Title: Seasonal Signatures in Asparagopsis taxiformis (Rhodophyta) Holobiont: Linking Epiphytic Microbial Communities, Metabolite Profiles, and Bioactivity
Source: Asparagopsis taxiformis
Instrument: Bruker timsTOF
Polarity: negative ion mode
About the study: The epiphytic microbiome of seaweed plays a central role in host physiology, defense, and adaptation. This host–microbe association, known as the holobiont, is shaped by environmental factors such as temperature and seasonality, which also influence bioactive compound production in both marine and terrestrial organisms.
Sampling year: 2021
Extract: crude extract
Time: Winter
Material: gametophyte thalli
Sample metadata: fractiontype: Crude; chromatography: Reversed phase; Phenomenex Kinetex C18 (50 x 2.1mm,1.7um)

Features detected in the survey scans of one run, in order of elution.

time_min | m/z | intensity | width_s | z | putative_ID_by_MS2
0.42 | 173.0568 | 8.7e4 | 5 | - |
0.42 | 219.0148 | 8.7e4 | 5 | - |
0.42 | 178.9769 | 4.0e4 | 7 | - | C5H4ClO5-
0.42 | 201.0042 | 3.9e4 | 7 | - |
0.42 | 155.0462 | 1.8e4 | 5 | - |
0.42 | 146.0459 | 1.7e4 | 10 | - |
0.42 | 168.0333 | 1.1e4 | 10 | - |
0.42 | 287.1252 | 7.4e3 | 10 | - |
0.42 | 331.1153 | 6.6e3 | 10 | - |
0.45 | 253.0932 | 1.0e6 | 16 | 1 |
0.45 | 141.0169 | 6.1e5 | 7 | 1 |
0.45 | 209.9492 | 4.6e5 | 5 | - |
0.45 | 160.9220 | 1.7e5 | 9 | - |
0.45 | 162.9200 | 1.6e5 | 9 | - |
0.45 | 223.0203 | 1.1e5 | 5 | - |
0.45 | 313.1144 | 7.0e4 | 13 | 1 | C11H21O10-
0.45 | 283.0289 | 6.1e4 | 11 | 1 |
0.45 | 116.9725 | 5.9e4 | 5 | - |
0.45 | 127.0017 | 5.3e4 | 7 | - |
0.45 | 160.8430 | 4.2e4 | 5 | - |
0.45 | 305.0233 | 4.1e4 | 5 | - |
0.45 | 228.8976 | 3.7e4 | 8 | - |
0.45 | 242.9253 | 3.3e4 | 7 | - |
0.45 | 244.9231 | 3.0e4 | 7 | - |
0.45 | 243.0989 | 3.0e4 | 11 | - |
0.45 | 176.9812 | 2.5e4 | 13 | - |
0.45 | 162.8411 | 2.2e4 | 5 | - |
0.45 | 158.8450 | 2.1e4 | 5 | - |
0.45 | 264.7367 | 2.0e4 | 11 | - |
0.45 | 118.9697 | 1.9e4 | 5 | - |
0.45 | 262.7388 | 1.9e4 | 11 | - |
0.45 | 365.0318 | 1.7e4 | 5 | - |
0.45 | 299.0988 | 1.6e4 | 16 | - |
0.45 | 206.9945 | 1.5e4 | 5 | - |
0.45 | 128.0354 | 1.5e4 | 8 | - |
0.45 | 276.8205 | 1.4e4 | 9 | - |
0.45 | 281.7763 | 1.4e4 | 9 | - |
0.45 | 179.8680 | 1.4e4 | 9 | - |
0.45 | 277.0061 | 1.2e4 | 12 | - |
0.45 | 304.9318 | 1.2e4 | 13 | - |
0.45 | 330.8063 | 1.2e4 | 7 | - |
0.45 | 218.7890 | 1.1e4 | 9 | - |
0.45 | 294.6892 | 9.8e3 | 16 | - |
0.45 | 113.0231 | 9.6e3 | 9 | - |
0.45 | 296.6875 | 9.4e3 | 16 | - |
0.45 | 266.7345 | 9.0e3 | 11 | - |
0.45 | 149.0723 | 6.2e3 | 15 | - |
0.45 | 328.8077 | 6.1e3 | 9 | - |
0.48 | 182.8250 | 7.7e5 | 9 | - |
0.48 | 180.8271 | 4.1e5 | 9 | - |
0.48 | 184.8229 | 4.0e5 | 9 | - |
0.48 | 124.9914 | 3.9e5 | 10 | 1 |
0.48 | 333.0193 | 2.4e5 | 9 | 1 |
0.48 | 163.8966 | 1.9e5 | 9 | - |
0.48 | 165.8945 | 1.8e5 | 9 | - |
0.48 | 270.9462 | 1.6e5 | 5 | 1 |
0.48 | 436.9253 | 1.5e5 | 7 | 1 |
0.48 | 138.8752 | 1.0e5 | 7 | - |
0.48 | 434.9272 | 8.0e4 | 7 | - |
0.48 | 228.8780 | 8.0e4 | 5 | - |
0.48 | 226.8792 | 7.5e4 | 5 | - |
0.48 | 136.8775 | 7.1e4 | 7 | - |
0.48 | 286.7325 | 7.0e4 | 11 | - |
0.48 | 284.7342 | 6.9e4 | 9 | - |
0.48 | 289.0699 | 5.0e4 | 9 | 1 |
0.48 | 146.9661 | 4.2e4 | 5 | - |
0.48 | 245.8083 | 4.2e4 | 7 | - |
0.48 | 388.6395 | 4.1e4 | 7 | - |
0.48 | 124.0074 | 3.7e4 | 9 | - |
0.48 | 392.9755 | 3.5e4 | 7 | - |
0.48 | 226.8997 | 3.3e4 | 8 | - |
0.48 | 198.7990 | 3.1e4 | 9 | - |
0.48 | 240.7838 | 2.7e4 | 7 | - |
0.48 | 267.8030 | 2.6e4 | 5 | - |
0.48 | 386.6415 | 2.6e4 | 7 | - |
0.48 | 390.9777 | 2.6e4 | 9 | - |
0.48 | 247.8061 | 2.5e4 | 5 | - |
0.48 | 110.9758 | 2.5e4 | 7 | - |
0.48 | 390.6374 | 2.5e4 | 7 | - |
0.48 | 140.8725 | 2.4e4 | 7 | - |
0.48 | 691.0256 | 2.4e4 | 7 | - |
0.48 | 282.7354 | 2.2e4 | 7 | - |
0.48 | 200.7970 | 2.0e4 | 7 | - |
0.48 | 490.5475 | 1.9e4 | 7 | - |
0.48 | 492.5454 | 1.9e4 | 7 | - |
0.48 | 260.9443 | 1.9e4 | 7 | - |
0.48 | 540.8294 | 1.9e4 | 5 | - |
0.48 | 258.9462 | 1.9e4 | 7 | - |
0.48 | 242.7813 | 1.8e4 | 7 | - |
0.48 | 147.9808 | 1.8e4 | 9 | - |
0.48 | 538.8318 | 1.7e4 | 7 | - |
0.48 | 198.8836 | 1.6e4 | 11 | - |
0.48 | 225.9035 | 1.6e4 | 7 | - |
0.48 | 196.8009 | 1.5e4 | 7 | - |
0.48 | 223.9052 | 1.4e4 | 7 | - |
0.48 | 148.9043 | 1.3e4 | 13 | - |
0.48 | 196.8862 | 1.3e4 | 11 | - |
0.48 | 146.9063 | 1.3e4 | 13 | - |
0.48 | 265.8049 | 1.2e4 | 5 | - |
0.48 | 238.7859 | 1.2e4 | 7 | - |
0.48 | 230.8751 | 1.2e4 | 5 | - |
0.48 | 119.9470 | 1.1e4 | 7 | - |
0.48 | 152.0388 | 1.1e4 | 11 | - |
0.48 | 106.9809 | 1.0e4 | 10 | - |
0.48 | 199.9928 | 9.5e3 | 7 | - |
0.48 | 204.9128 | 9.1e3 | 7 | - |
0.48 | 138.0229 | 8.8e3 | 11 | - |
0.48 | 282.9463 | 8.7e3 | 7 | - |
0.48 | 220.7869 | 8.2e3 | 9 | - |
0.48 | 201.9910 | 8.2e3 | 7 | - |
0.48 | 642.7366 | 8.0e3 | 5 | - |
0.48 | 347.0051 | 7.3e3 | 9 | - |
0.48 | 227.9131 | 7.2e3 | 9 | - |
0.48 | 225.9153 | 7.2e3 | 7 | - |
0.48 | 542.8258 | 7.2e3 | 7 | - |
0.48 | 332.8041 | 6.3e3 | 7 | - |
0.48 | 149.9779 | 6.2e3 | 9 | - |
0.51 | 172.8431 | 2.2e6 | 7 | 1 |
0.51 | 170.8451 | 1.1e6 | 7 | - |
0.51 | 218.8312 | 8.1e5 | 7 | - |
0.51 | 220.8294 | 5.6e5 | 7 | - |
0.51 | 216.8330 | 4.6e5 | 7 | 1 |
0.51 | 214.8351 | 2.4e5 | 7 | - |
0.51 | 262.8216 | 1.3e5 | 5 | - |
0.51 | 264.8195 | 1.3e5 | 5 | - |
0.51 | 128.8933 | 1.2e5 | 5 | - |
0.51 | 146.9492 | 1.1e5 | 7 | - |
0.51 | 160.9647 | 1.1e5 | 7 | - |
0.51 | 266.8177 | 1.0e5 | 5 | - |
0.51 | 194.9259 | 6.7e4 | 7 | - |
0.51 | 224.8783 | 5.9e4 | 7 | - |
0.51 | 154.9310 | 4.7e4 | 9 | - |
0.51 | 222.8802 | 4.6e4 | 7 | - |
0.51 | 196.9229 | 4.4e4 | 5 | - |
0.51 | 304.8047 | 3.9e4 | 7 | - |
0.51 | 192.9911 | 3.6e4 | 9 | - |
0.51 | 148.9464 | 3.5e4 | 5 | - |
0.51 | 162.9621 | 3.4e4 | 7 | - |
0.51 | 190.8987 | 3.4e4 | 5 | - |
0.51 | 156.9280 | 3.3e4 | 9 | - |
0.51 | 192.8967 | 3.3e4 | 5 | - |
0.51 | 242.8335 | 2.9e4 | 11 | 1 |
0.51 | 130.8907 | 2.9e4 | 5 | - |
0.51 | 420.7787 | 2.8e4 | 9 | - |
0.51 | 418.7806 | 2.8e4 | 9 | - |
0.51 | 118.9542 | 2.8e4 | 5 | - |
0.51 | 306.8024 | 2.6e4 | 7 | - |
0.51 | 210.0079 | 2.5e4 | 7 | - |
0.51 | 318.7412 | 2.5e4 | 5 | - |
0.51 | 288.7354 | 2.4e4 | 11 | - |
0.51 | 310.8080 | 2.4e4 | 7 | - |
0.51 | 158.9492 | 2.4e4 | 5 | - |
0.51 | 130.9542 | 2.3e4 | 5 | - |
0.51 | 320.7393 | 2.3e4 | 5 | - |
0.51 | 222.9831 | 2.1e4 | 5 | - |
0.51 | 346.7788 | 2.0e4 | 9 | - |
0.51 | 344.7808 | 1.9e4 | 9 | - |
0.51 | 258.8371 | 1.8e4 | 7 | - |
0.51 | 174.9386 | 1.8e4 | 7 | - |
0.51 | 302.8070 | 1.8e4 | 7 | - |
0.51 | 298.9415 | 1.8e4 | 11 | - |
0.51 | 190.9754 | 1.7e4 | 5 | - |
0.51 | 103.0038 | 1.5e4 | 7 | - |
0.51 | 240.8733 | 1.5e4 | 5 | - |
0.51 | 300.9395 | 1.4e4 | 11 | - |
0.51 | 104.9750 | 1.3e4 | 9 | - |
0.51 | 240.8358 | 1.3e4 | 11 | - |
0.51 | 118.9127 | 1.2e4 | 9 | - |
0.51 | 126.9361 | 1.2e4 | 5 | - |
0.51 | 120.9106 | 1.2e4 | 9 | - |
0.51 | 194.9883 | 1.2e4 | 9 | - |
0.51 | 260.8374 | 1.2e4 | 7 | - |
0.51 | 174.8812 | 1.1e4 | 5 | - |
0.51 | 238.8768 | 1.1e4 | 7 | - |
0.51 | 120.9512 | 1.1e4 | 5 | - |
0.51 | 300.8324 | 1.1e4 | 5 | - |
0.51 | 298.9594 | 1.1e4 | 5 | - |
0.51 | 416.7828 | 1.0e4 | 9 | - |
0.51 | 236.9229 | 1.0e4 | 5 | - |
0.51 | 296.9622 | 9.9e3 | 5 | - |
0.51 | 422.7770 | 9.9e3 | 9 | - |
0.51 | 206.9129 | 9.8e3 | 11 | - |
0.51 | 176.9597 | 9.7e3 | 7 | - |
0.51 | 298.8352 | 9.1e3 | 5 | - |
0.51 | 348.7349 | 8.5e3 | 5 | - |
0.51 | 346.7373 | 8.5e3 | 5 | - |
0.51 | 397.0997 | 8.1e3 | 7 | - |
0.51 | 120.9700 | 7.7e3 | 11 | - |
0.51 | 507.1937 | 7.4e3 | 11 | - |
0.51 | 302.8322 | 7.3e3 | 9 | - |
0.51 | 342.7824 | 7.1e3 | 7 | - |
0.51 | 477.0252 | 7.0e3 | 7 | - |
0.51 | 348.7765 | 6.9e3 | 9 | - |
0.51 | 518.9187 | 6.5e3 | 9 | - |
0.51 | 191.0199 | 6.3e3 | 7 | - |
0.51 | 302.7885 | 6.2e3 | 7 | - |
0.54 | 220.9307 | 2.8e4 | 13 | - |
0.54 | 417.0871 | 1.9e4 | 13 | - |
0.54 | 228.8332 | 1.7e4 | 7 | - |
0.54 | 356.9880 | 1.5e4 | 9 | - |
